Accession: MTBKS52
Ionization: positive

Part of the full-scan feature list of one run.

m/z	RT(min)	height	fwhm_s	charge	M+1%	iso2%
463.299	13.18	1.9e1	5	-	-	-
241.876	13.19	4.3e1	8	-	-	-
417.230	13.20	4.1e1	6	-	-	-
223.981	13.20	3.8e1	5	-	-	-
142.990	13.20	2.5e1	4	-	-	-
182.961	13.21	5.0e1	7	-	-	-
509.277	13.24	7.1e1	15	-	-	-
492.272	13.25	2.2e1	3	-	-	-
184.984	13.26	5.5e1	8	-	-	-
873.506	13.26	2.1e1	3	-	-	-
117.957	13.26	1.7e1	14	-	-	-
338.273	13.27	3.3e1	4	-	-	-
539.175	13.28	3.1e1	4	-	-	-
506.239	13.28	2.4e1	4	-	-	-
457.225	13.29	3.2e1	9	-	-	-
115.958	13.30	2.6e1	6	-	-	-
145.952	13.30	2.5e1	10	-	-	-
263.228	13.30	1.7e1	6	-	-	-
158.959	13.32	4.3e1	15	-	-	-
532.243	13.32	2.2e1	6	-	-	-
353.262	13.33	6.1e1	7	-	-	-
184.979	13.33	5.9e1	7	-	-	-
487.342	13.33	3.6e1	11	-	-	-
375.241	13.33	2.1e1	6	-	-	-
112.513	13.34	3.5e1	36	-	-	-
241.885	13.34	3.1e1	3	-	-	-
154.962	13.34	2.5e1	6	-	-	-
101.067	13.34	2.3e1	2	-	-	-
154.967	13.34	3.4e1	13	-	-	-
536.182	13.34	2.3e1	4	-	-	-
565.204	13.34	2.0e1	8	-	-	-
313.260	13.34	1.8e1	3	-	-	-
270.090	13.37	2.6e1	4	-	-	-
537.172	13.37	1.9e1	3	-	-	-
457.222	13.38	3.9e1	9	-	-	-
338.272	13.38	3.0e1	4	-	-	-
541.183	13.39	2.0e1	6	-	-	-
488.336	13.40	1.8e1	4	-	-	-
111.517	13.40	4.9e1	32	-	-	-
353.257	13.41	5.0e1	5	-	-	-
302.973	13.41	3.6e1	8	-	-	-
140.953	13.41	2.0e1	3	-	-	-
965.525	13.41	1.8e1	5	-	-	-
473.257	13.42	7.8e1	24	-	-	-
165.984	13.42	3.1e1	4	-	-	-
113.963	13.42	2.7e1	5	-	-	-
448.244	13.42	2.4e1	10	-	-	-
241.876	13.43	3.0e1	8	-	-	-
539.176	13.44	6.3e1	9	-	-	-
483.266	13.44	3.3e1	7	-	-	-
492.269	13.44	2.6e1	11	-	-	-
145.955	13.45	3.5e1	10	-	-	-
110.013	13.45	2.5e1	7	-	-	-
578.172	13.45	2.3e1	4	-	-	-
524.355	13.45	2.2e1	7	-	-	-
529.388	13.45	1.6e1	2	-	-	-
447.238	13.45	7.8e1	8	-	-	-
158.960	13.46	3.0e1	3	-	-	-
537.173	13.46	2.5e1	5	-	-	-
506.249	13.47	4.1e1	9	-	-	-
140.991	13.47	3.8e1	19	-	-	-
302.976	13.47	2.8e1	3	-	-	-
141.954	13.49	3.7e1	7	-	-	-
487.347	13.49	3.2e1	9	-	-	-
510.276	13.49	1.7e1	4	-	-	-
531.262	13.50	6.2e1	5	-	-	-
532.256	13.50	2.2e1	3	-	-	-
143.957	13.51	6.4e1	35	-	-	-
142.991	13.51	2.0e1	4	-	-	-
138.970	13.52	2.4e1	4	-	-	-
140.952	13.52	2.2e1	4	-	-	-
141.981	13.53	3.3e1	12	-	-	-
154.963	13.55	3.0e1	4	-	-	-
893.466	13.55	2.6e1	5	-	-	-
338.268	13.55	2.5e1	6	-	-	-
223.983	13.56	3.5e1	7	-	-	-
140.995	13.56	4.4e1	4	-	-	-
186.970	13.56	4.4e1	3	-	-	-
158.959	13.56	3.4e1	8	-	-	-
443.322	13.56	3.2e1	7	-	-	-
142.985	13.57	1.7e1	5	-	-	-
263.234	13.58	3.2e1	6	-	-	-
435.241	13.58	1.9e1	5	-	-	-
157.075	13.58	1.8e1	3	-	-	-
483.262	13.59	3.0e1	4	-	-	-
510.272	13.60	1.8e1	4	-	-	-
457.219	13.61	4.2e1	8	-	-	-
154.965	13.62	3.1e1	7	-	-	-
473.253	13.62	6.9e1	13	-	-	-
145.949	13.62	2.9e1	10	-	-	-
435.236	13.62	2.5e1	3	-	-	-
509.278	13.63	6.5e1	12	-	-	-
223.986	13.63	4.0e1	5	-	-	-
141.981	13.64	4.2e1	6	-	-	-
531.253	13.65	6.0e1	13	-	-	-
443.328	13.65	3.4e1	4	-	-	-
165.984	13.65	2.5e1	6	-	-	-
139.982	13.66	7.5e1	4	-	-	-
241.880	13.66	2.9e1	6	-	-	-
184.980	13.67	7.1e1	8	-	-	-
